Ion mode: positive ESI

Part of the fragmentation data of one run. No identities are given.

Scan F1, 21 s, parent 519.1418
299.0634 100
167.0567 49
91.0579 48
281.0538 12
300.0641 9
359.0302 9
134.9698 7
485.4868 7
248.8819 7
124.8837 7

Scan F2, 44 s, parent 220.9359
90.9772 100
59.0500 11
161.0967 6
95.0862 5
91.0546 4
87.0447 4
175.0291 4
57.0708 3
165.0562 3
81.0706 3

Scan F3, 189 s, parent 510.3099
385.2946 100
429.3205 23
430.3244 12
386.2979 11
89.0602 2

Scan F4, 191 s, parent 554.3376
429.3209 100
473.3473 21
474.3504 13
430.3246 12
355.0730 8
223.0646 8
91.0579 8
299.0628 6
285.0109 4
225.0444 4

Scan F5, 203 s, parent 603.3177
603.3182 100
557.5037 28
483.3669 13
399.1973 3
142.9393 3
89.0602 3
524.4556 2
523.3593 2
386.1390 2
312.8780 2

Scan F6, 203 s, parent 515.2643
515.2648 100
142.9391 11
89.0604 4
90.9771 3
391.3425 3
226.9531 3
158.9656 3
395.3150 2
284.1912 2

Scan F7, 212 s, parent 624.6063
310.3105 100
296.2592 88
282.2799 70
579.5477 70
324.2909 60
295.2755 43
323.3068 41
309.3270 31
327.3364 26
281.2967 22

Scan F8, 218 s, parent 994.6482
363.1734 100
520.3571 86
519.2649 62
475.2997 47
419.2374 47
307.1107 41
520.2678 27
251.0484 16
521.3574 11
492.4053 6

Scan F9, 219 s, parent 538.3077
497.2812 100
498.2843 15
441.2183 14
282.2794 4
129.9882 3
442.2200 2
281.2951 2
299.3064 1

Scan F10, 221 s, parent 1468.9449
520.3568 100
363.1742 61
519.2629 37
419.2365 26
307.1104 22
475.2950 22
520.2720 12
251.0492 9
1181.8093 3
364.1780 3

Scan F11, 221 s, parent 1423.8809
363.1737 100
307.1100 52
419.2366 45
475.2988 34
251.0480 27
57.0707 2
1357.3790 2
364.1783 1
860.8084 1

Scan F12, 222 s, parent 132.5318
89.0024 100
88.0047 97
90.9771 92
98.0078 82
97.0100 80
117.9601 27
115.9646 25
86.0968 20
121.9661 14
112.0185 11

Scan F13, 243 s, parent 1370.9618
495.2681 100
663.4564 71
551.3306 53
439.2051 43
607.3939 43
383.1420 15
496.2713 12
664.4620 11
57.0706 9
708.5158 8

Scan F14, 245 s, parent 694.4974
495.2677 100
439.2047 63
607.3937 41
551.3304 39
383.1438 31
663.4600 30
57.0706 13
496.2693 13
327.0786 6
608.3942 5

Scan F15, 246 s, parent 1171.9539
254.2485 100
282.2796 97
509.5063 71
253.2649 46
271.2754 43
281.2957 42
299.3068 30
146.9826 11
510.5089 5
226.2178 4

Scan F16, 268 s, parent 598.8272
226.9524 100
90.9770 77
158.9647 57
157.9066 7
364.9005 6
269.8247 6
580.6468 6
110.9109 6
451.4567 6

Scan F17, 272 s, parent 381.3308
381.3311 100
145.0434 19
129.0483 14
363.3209 5
365.2993 4
131.0276 2
347.2892 2
147.0225 1
113.0171 1
364.3237 1

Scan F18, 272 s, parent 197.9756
62.9824 100
129.9882 98
158.1546 7
90.9770 7
95.1013 3

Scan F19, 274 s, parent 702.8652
226.9525 100
158.9648 58
90.9770 45
362.9279 13
184.0742 5
294.9388 5
91.0580 5
223.0646 5
355.0721 4
359.0277 3

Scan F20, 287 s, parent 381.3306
381.3311 100
145.0433 17
129.0483 14
363.3199 6
365.3003 3
347.2878 2
364.3230 1
131.0273 1
160.9681 1
117.8762 1

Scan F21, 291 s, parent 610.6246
74.0970 100
282.2795 61
281.2962 28
299.3074 21
537.5356 20
355.0720 15
310.3105 11
91.0579 11
299.0634 6
308.2972 4

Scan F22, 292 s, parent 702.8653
226.9525 100
158.9649 48
90.9770 44
362.9283 12
184.0733 5
91.0577 5
355.0740 3
430.9139 3
294.9396 3
166.0983 2

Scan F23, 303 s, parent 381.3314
381.3315 100
145.0434 16
129.0484 13
363.3215 6
365.3001 4
131.0278 1
234.2974 1
73.8771 1
281.0718 1
69.9159 1

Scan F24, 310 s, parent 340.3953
340.3954 100
184.8900 16
90.9772 4
66.0366 3

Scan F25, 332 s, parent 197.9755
62.9824 100
129.9882 83

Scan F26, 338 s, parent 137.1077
137.1079 100
111.0556 5

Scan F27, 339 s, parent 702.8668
226.9525 100
158.9647 54
90.9770 43
184.0740 27
362.9289 14
294.9397 4
65.0067 2
150.9610 2
515.3503 2
86.0967 2

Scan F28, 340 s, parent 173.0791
173.0792 100
90.9770 34
130.0618 13
86.0968 2
62.9824 2
56.9967 1

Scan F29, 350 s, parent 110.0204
87.0045 100
96.0097 15
88.0047 6
77.9991 5
69.0455 4
97.0099 4
86.0067 3
70.0658 2
93.0451 2
72.9377 2

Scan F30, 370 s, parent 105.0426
58.0658 100
60.9584 57
64.0164 56
90.0201 18
81.0146 17
105.0450 8
59.0692 7
64.9553 6
83.0135 3
88.0762 2

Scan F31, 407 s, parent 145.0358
84.9601 100
122.0197 62
121.9666 38
102.9706 25
120.9813 13
118.0656 6
62.9297 6
99.0444 5
97.0079 4
81.0148 4

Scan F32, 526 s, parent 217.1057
217.1058 100
194.9444 45
157.0270 20
193.9481 6
199.9983 6
176.9724 4
128.9515 3
139.1140 3
172.8776 3

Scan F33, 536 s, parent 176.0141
125.0031 100
128.9513 67
146.9618 53
106.9924 34
135.9459 27
97.0081 25
158.0036 25
153.9566 23
176.0143 19
55.9351 19

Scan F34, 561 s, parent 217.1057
217.1059 100
194.9443 36
157.0271 15
84.9604 4
155.0707 3
107.8633 3
134.9207 3
